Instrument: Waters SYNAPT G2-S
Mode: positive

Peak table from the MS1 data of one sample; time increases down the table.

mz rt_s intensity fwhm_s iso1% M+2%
227.1389 255 3.0e4 21 14 -
125.0710 255 1.3e4 22 - -
594.2076 255 1.3e4 38 33 -
560.2602 255 9.7e3 46 35 -
503.2515 255 8.7e3 30 27 -
302.1953 260 1.3e4 26 22 -
462.2658 263 3.7e5 25 26 8
337.2517 263 3.5e4 30 - -
652.3351 268 2.0e4 17 35 -
319.2411 268 9.8e3 35 30 -
137.0463 272 2.7e6 26 5 -
119.0356 272 7.3e4 30 6 -
110.0353 272 5.8e4 30 5 -
159.0279 272 9.3e3 33 - -
120.0196 272 8.9e3 26 - -
634.2539 281 1.6e5 29 30 16
618.2795 281 7.0e4 29 32 10
304.2992 293 3.8e4 257 - -
332.3305 298 7.0e4 261 - -
833.2376 301 1.2e4 97 - -
240.1017 305 4.4e5 25 14 1
834.2357 305 1.1e4 93 50 -
136.0620 305 9.8e3 29 - -
166.0725 310 2.3e4 25 - -
570.2807 310 2.1e4 42 33 13
332.2425 310 1.6e4 21 17 -
152.0571 310 8.4e3 21 - -
596.2976 314 1.1e5 38 33 12
377.1444 314 7.9e4 17 21 -
160.0758 314 4.0e4 21 12 -
260.1852 314 2.0e4 34 17 -
552.3078 314 1.9e4 38 39 15
225.1234 314 1.4e4 21 - -
758.5662 314 1.0e4 34 - -
415.1000 319 2.5e4 17 - -
526.3125 319 1.3e4 33 28 -
534.2938 322 1.5e5 17 25 11
558.2938 322 3.5e4 21 29 -
562.3239 322 2.9e4 17 30 -
560.3074 322 2.5e4 17 27 -
546.2815 322 2.2e4 30 32 -
606.2942 322 1.9e4 21 - -
240.2320 322 1.8e4 71 - -
582.2949 322 1.4e4 17 - -
634.2536 327 5.4e4 21 31 18
316.2112 331 1.3e4 29 21 -
341.3043 335 1.2e5 25 21 3
603.2909 335 1.2e5 21 29 9
583.3220 335 8.0e4 21 27 6
565.3116 335 6.9e4 21 31 6
639.2881 335 4.0e4 21 28 15
659.2569 335 3.4e4 21 30 -
361.2727 335 3.0e4 29 23 -
621.3006 335 2.4e4 21 33 -
623.3135 335 2.3e4 21 28 -
643.2830 335 1.7e4 21 27 26
585.2806 335 1.3e4 29 36 -
661.2676 335 1.1e4 21 - -
269.2258 335 9.0e3 25 - -
227.1389 340 1.6e4 21 - -
339.2889 340 1.3e4 29 23 -
581.3081 340 1.0e4 33 - -
563.2965 340 8.6e3 24 45 -
208.1695 348 9.6e3 257 17 -
313.2731 352 3.1e4 33 21 -
555.2908 352 1.9e4 24 28 -
537.2802 352 1.8e4 21 - -
160.1334 357 4.4e4 21 10 -
355.2623 357 2.3e4 26 27 -
101.0601 357 1.8e4 21 - -
313.0845 357 1.6e4 16 - -
208.0426 357 1.4e4 21 - -
611.2573 357 1.2e4 21 25 -
351.0400 357 8.8e3 16 20 -
246.1697 360 1.4e5 24 12 1
304.2110 360 2.7e4 38 19 -
187.0965 360 1.5e4 24 12 -
338.1889 369 4.6e4 21 19 6
382.1783 369 3.8e4 26 21 12
420.1336 369 1.2e4 21 - -
290.1592 372 8.2e4 22 14 2
361.2726 372 2.1e4 29 23 -
302.1953 372 2.1e4 21 16 -
187.1078 372 2.0e4 12 - -
570.2803 377 4.8e4 17 28 -
546.2809 377 4.5e4 17 28 20
526.3118 377 3.1e4 22 26 6
508.3012 377 1.4e4 17 - -
528.2702 377 1.1e4 22 25 -
552.2696 377 9.4e3 17 30 -
608.2355 377 9.4e3 17 - -
584.2374 377 9.1e3 17 - -
603.2905 381 6.8e4 21 31 12
110.0353 381 5.8e4 21 5 -
341.3040 381 5.3e4 34 22 -
659.2567 381 1.7e4 24 31 -
643.2835 381 1.3e4 25 40 -
120.0196 381 8.9e3 16 - -
137.0462 386 2.9e6 21 5 -
307.0434 386 1.7e6 21 10 7
291.0695 386 3.7e5 21 10 1
559.1489 386 1.9e5 21 22 4
159.0280 386 1.2e5 21 6 -
175.0018 386 8.1e4 21 6 6
119.0356 386 6.6e4 21 6 -
583.3221 386 3.3e4 16 28 5
565.3118 386 2.6e4 21 31 5
621.3002 386 1.3e4 21 31 -
639.2878 386 1.2e4 29 29 13
269.0877 386 1.2e4 16 - -
339.2883 386 1.2e4 16 - -
623.3147 386 1.2e4 25 28 -
581.3069 386 9.8e3 16 - -
313.2730 389 4.3e4 17 19 -
537.2799 389 2.7e4 17 30 -
555.2915 389 2.7e4 17 26 -
329.0252 389 1.3e4 29 - -
611.2566 389 1.2e4 21 28 -
344.9988 389 1.1e4 67 13 17
595.2836 389 9.1e3 17 - -
305.1600 393 5.6e4 16 19 -
232.1540 398 1.6e5 21 11 -
173.0810 398 1.5e4 21 - -
467.1874 402 9.8e3 17 - -
382.1785 406 6.5e5 29 19 6
338.1889 406 3.7e5 24 17 6
120.0812 406 3.4e5 17 8 -
462.2655 406 1.2e5 17 25 9
185.0982 406 7.3e4 21 17 4
103.0546 406 4.2e4 17 - -
480.2754 406 2.3e4 22 30 -
379.1353 406 2.0e4 17 15 7
335.1097 406 1.5e4 13 - -
423.1609 406 1.5e4 22 - -
536.2404 406 1.2e4 17 36 -
337.2517 406 1.2e4 17 - -
166.0865 406 1.1e4 17 - -
558.2243 406 1.1e4 17 - -
574.1966 406 9.4e3 17 - -
554.2528 406 9.0e3 17 - -
179.0676 410 2.8e4 17 - -
150.0776 410 2.1e4 12 - -
282.1187 410 1.7e4 12 14 -
188.0708 415 2.9e5 16 11 -
146.0603 415 1.7e5 16 9 -
118.0656 415 5.8e4 21 9 -
144.0811 415 5.3e4 16 12 -
170.0599 415 2.3e4 16 12 -
104.1074 415 2.3e4 12 - -
159.0919 415 1.6e4 12 12 -
143.0730 415 9.5e3 12 - -
132.0810 415 9.2e3 12 - -
142.0658 415 8.5e3 16 - -
158.1180 419 1.6e6 17 7 -
196.0735 422 1.8e5 16 8 7
337.2089 422 5.9e4 16 - -
180.0996 422 4.8e4 16 10 -
167.0819 422 3.4e4 38 - -
307.0434 427 1.2e6 17 10 7
420.1342 427 5.2e5 29 18 11
404.1603 427 1.1e5 29 20 7
153.0411 427 7.1e4 17 7 -
175.0019 427 6.0e4 17 6 7
228.9522 427 3.5e4 17 - -
360.0770 427 3.0e4 17 - -
333.0662 427 2.7e4 29 15 15
136.0145 427 2.3e4 17 - -
278.1318 427 2.2e4 17 21 -
361.0609 427 1.0e4 26 - -
322.0816 427 9.9e3 14 - -
230.0699 427 9.4e3 29 14 -
301.1426 427 8.8e3 14 - -
244.0789 431 1.3e5 17 - -
276.1800 431 5.0e4 17 - -
138.0548 431 2.6e4 17 9 -
266.1607 431 1.9e4 21 18 -
514.3325 431 1.6e4 17 - -
249.1342 431 1.0e4 21 - -
226.0682 431 9.3e3 12 - -
430.3149 436 1.2e4 17 29 -
144.1022 439 9.7e5 17 6 -
182.0580 439 2.6e5 17 7 -
166.0840 439 1.1e5 17 - -
297.1779 439 8.5e3 26 - -
152.0571 444 2.9e5 12 - -
322.0543 444 9.1e4 12 - -
135.0305 444 3.9e4 12 - -
306.0805 444 3.5e4 12 - -
283.1627 444 2.5e4 12 - -
118.0867 448 1.2e6 17 5 1
156.0426 448 4.0e5 17 4 7
140.0687 448 2.7e5 17 5 -
257.1471 448 2.3e5 12 10 1
112.0528 448 3.3e4 12 5 9
218.1386 448 2.6e4 20 11 -
216.0544 448 2.3e4 12 - -
273.1206 448 1.6e4 12 15 -
132.1023 448 1.1e4 25 - -
235.1653 448 8.9e3 12 - -
167.0487 460 3.2e4 12 8 4
104.1076 465 2.5e5 17 6 -
141.0484 473 2.0e4 17 - -
229.1546 476 8.2e4 20 - -
200.1216 476 2.2e4 17 12 -
282.0667 476 1.6e4 17 - -
140.0685 476 1.2e4 17 - -
201.9337 480 1.0e4 16 - -
379.1426 485 4.6e4 13 - -
137.0711 485 3.8e4 20 - -
335.1526 485 3.3e4 13 17 -
439.0999 485 8.9e3 34 - -
262.1645 493 1.7e5 17 12 -
120.1022 493 8.0e4 21 6 -
138.0553 493 7.8e4 17 8 -
102.0918 493 3.6e4 21 7 -
184.1445 493 1.5e4 13 - -
795.0534 497 8.9e3 33 - -
204.1230 502 4.4e5 16 8 1
136.0761 502 7.5e4 16 9 -
119.0494 502 5.9e4 16 9 -
123.0445 502 4.3e4 16 - -
145.0498 502 3.9e4 16 - -
147.0443 502 3.6e4 16 9 -
165.0548 502 2.9e4 16 - -
430.1552 502 2.7e4 16 - -
811.0273 502 2.1e4 34 21 38
163.9690 502 1.6e4 41 - -
401.2496 502 1.3e4 12 - -
182.0811 502 1.0e4 16 - -
288.9849 505 4.5e4 38 - -
664.0284 505 1.1e4 43 - -
413.9991 509 8.6e4 43 - -
789.0433 509 3.3e4 46 27 34
108.0118 509 2.4e4 46 - -
415.9966 509 1.3e4 43 11 -
773.0737 514 3.0e5 25 18 29
126.0223 514 1.5e5 46 - -
366.0574 514 4.5e4 12 - -
251.0362 514 3.2e4 17 - -
751.0915 514 2.3e4 17 - -
163.9779 514 2.1e4 46 - -
501.0641 514 2.0e4 17 - -
539.0186 514 2.0e4 46 - -
376.0498 514 1.8e4 17 - -
626.0772 514 1.7e4 17 28 20
523.0440 514 1.1e4 46 - -
273.0175 514 9.3e3 46 - -
136.0621 518 2.0e5 17 - -
186.0872 518 1.4e5 14 - -
148.0969 518 5.3e4 17 - -
402.1248 518 4.0e4 17 25 10
144.0657 518 2.6e4 12 - -
496.3378 518 1.6e4 38 32 -
276.1432 518 1.6e4 17 - -
398.0305 518 1.5e4 21 - -
213.0866 518 1.5e4 26 - -
111.0558 518 9.4e3 17 - -
302.2178 518 8.9e3 17 - -
248.1490 523 3.8e6 14 11 1
323.0380 523 4.5e5 14 - -
189.0757 523 1.7e5 14 9 -
110.0715 523 6.7e4 12 - -
156.0768 523 3.3e4 17 - -
103.0392 523 3.3e4 14 - -
617.3594 523 2.8e4 17 - -
145.0496 523 2.7e4 17 - -
183.0764 523 1.8e4 17 - -
227.1026 523 1.7e4 14 - -
407.2280 523 1.6e4 21 - -
144.1022 523 1.5e4 21 - -
184.0731 523 9.5e3 21 - -
797.4140 523 9.3e3 17 - -
192.1231 526 8.8e4 30 9 2
624.2923 526 4.0e4 14 - -
348.1688 526 3.8e4 14 - -
379.1198 526 3.7e4 17 - -
203.0524 526 3.5e4 17 - -
395.0935 526 2.4e4 17 - -
212.1046 526 1.8e4 21 - -
158.0929 526 1.2e4 14 - -
220.1174 526 1.1e4 21 - -
364.1206 531 2.0e5 16 12 -
307.0429 531 2.7e4 16 - -
162.1127 531 2.4e4 16 - -
201.0870 531 2.3e4 16 - -
430.3008 531 1.2e4 12 - -
218.1383 531 1.0e4 12 - -
534.2936 531 1.0e4 21 29 -
216.0979 535 3.1e5 26 - -
380.0943 535 3.1e5 12 12 8
204.1342 535 2.6e5 17 8 -
516.3123 535 8.7e4 12 - -
202.0686 535 5.5e4 17 - -
186.0871 535 5.2e4 17 - -
143.0315 535 2.4e4 26 - -
241.1543 535 2.3e4 67 15 -
157.0973 535 1.9e4 17 - -
158.1289 535 1.9e4 17 - -
342.1384 535 1.0e4 16 - -
162.0762 535 9.1e3 26 - -
280.1588 539 3.6e4 16 - -
324.1482 539 1.5e4 12 - -
186.1061 544 2.5e6 17 8 3
230.0957 544 1.2e6 17 9 4
497.1380 544 5.2e5 14 20 15
457.1673 544 4.8e5 17 20 -
127.0328 544 4.2e5 17 5 3
268.0514 544 4.2e5 21 10 10
481.1645 544 2.8e5 14 20 9
495.1230 544 1.9e5 21 20 -
252.0775 544 1.2e5 21 - -
479.1491 544 8.0e4 21 20 -
184.0906 544 7.2e4 26 - -
164.9886 544 6.2e4 21 - -
310.1149 544 3.7e4 17 18 -
244.1115 544 3.6e4 14 - -
326.1097 544 3.2e4 26 - -
398.0940 544 3.1e4 17 18 -
180.9833 544 2.9e4 21 - -
224.0616 544 2.1e4 21 - -
436.0497 544 1.6e4 17 19 12
354.1045 544 1.5e4 26 - -
413.1777 544 1.3e4 14 - -
245.1078 544 1.1e4 26 - -
392.0607 544 1.1e4 17 - -
176.1283 548 2.2e5 17 9 -
245.1605 548 5.6e4 17 - -
185.0970 548 3.4e4 21 - -
559.3180 548 3.2e4 17 - -
229.0872 548 1.4e4 17 - -
117.0549 548 1.3e4 17 - -
288.2023 553 1.6e4 26 - -
160.0970 556 2.2e5 17 7 -
100.0762 556 2.7e4 12 - -
118.0867 556 1.6e4 25 - -
758.2187 556 1.4e4 42 73 63
832.2369 556 1.3e4 30 71 69
684.2003 556 8.6e3 47 - -
417.2442 561 3.2e5 12 - -
143.0816 561 1.8e4 16 - -
203.1392 565 5.0e5 26 - -
144.0657 565 1.9e4 26 - -
307.0436 565 9.8e3 25 - -
283.0619 565 9.7e3 26 - -
272.9768 569 8.9e4 12 - -
261.1442 569 3.2e4 16 - -
132.1022 569 2.0e4 16 - -
510.1930 569 1.9e4 21 - -
100.0398 569 1.0e4 12 - -
363.9855 574 8.2e5 14 8 17
243.9439 574 2.1e5 14 - -
270.0635 574 1.4e5 17 9 6
252.0532 574 1.2e5 12 - -
308.0193 574 9.0e4 17 - -
290.0088 574 7.9e4 17 - -
126.0223 574 6.8e4 17 - -
326.0296 574 4.2e4 17 - -
204.0327 574 2.6e4 12 - -
192.0323 574 1.4e4 12 - -
348.0115 574 1.2e4 12 - -
310.0178 574 1.2e4 14 - -
138.0222 574 1.1e4 12 - -
201.9334 574 1.0e4 21 - -
469.0952 577 5.5e5 12 16 8
507.0507 577 7.1e4 21 - -
137.0460 577 1.3e4 26 - -
195.9773 582 6.9e4 14 - -
165.9668 586 2.1e5 12 - -
167.9651 586 2.4e4 12 - -
263.9433 591 2.5e4 16 - -
361.9196 591 2.1e4 12 - -
401.8544 591 1.7e4 16 - -
499.8313 591 1.2e4 16 - -
597.8075 591 1.0e4 12 - -
695.7847 591 1.0e4 16 - -
835.6925 591 8.5e3 17 - -
162.1126 595 3.1e5 17 7 1
200.0683 595 5.8e4 12 - -
103.0393 595 2.4e4 12 - -
140.9949 595 9.5e3 12 - -
176.8756 598 1.2e6 30 1 19
136.9405 598 1.5e5 21 2 14
207.9884 598 1.1e5 16 - -
234.9169 598 1.0e5 16 - -
332.8933 598 1.0e5 16 6 26
372.8282 598 5.8e4 16 6 34
528.8463 598 4.0e4 12 - -
470.8049 598 3.6e4 12 10 43
666.7579 598 3.5e4 12 17 64
568.7815 598 3.1e4 12 13 49
804.6681 598 3.0e4 16 - -
314.7866 598 2.7e4 35 - -
806.6671 598 2.5e4 12 - -
412.7631 598 2.3e4 21 - -
430.8705 598 2.3e4 21 - -
764.7343 598 2.2e4 16 - -
608.7160 598 1.9e4 16 14 62
530.8451 598 1.8e4 12 12 -
236.9152 598 1.8e4 17 - -
510.7394 598 1.8e4 16 - -
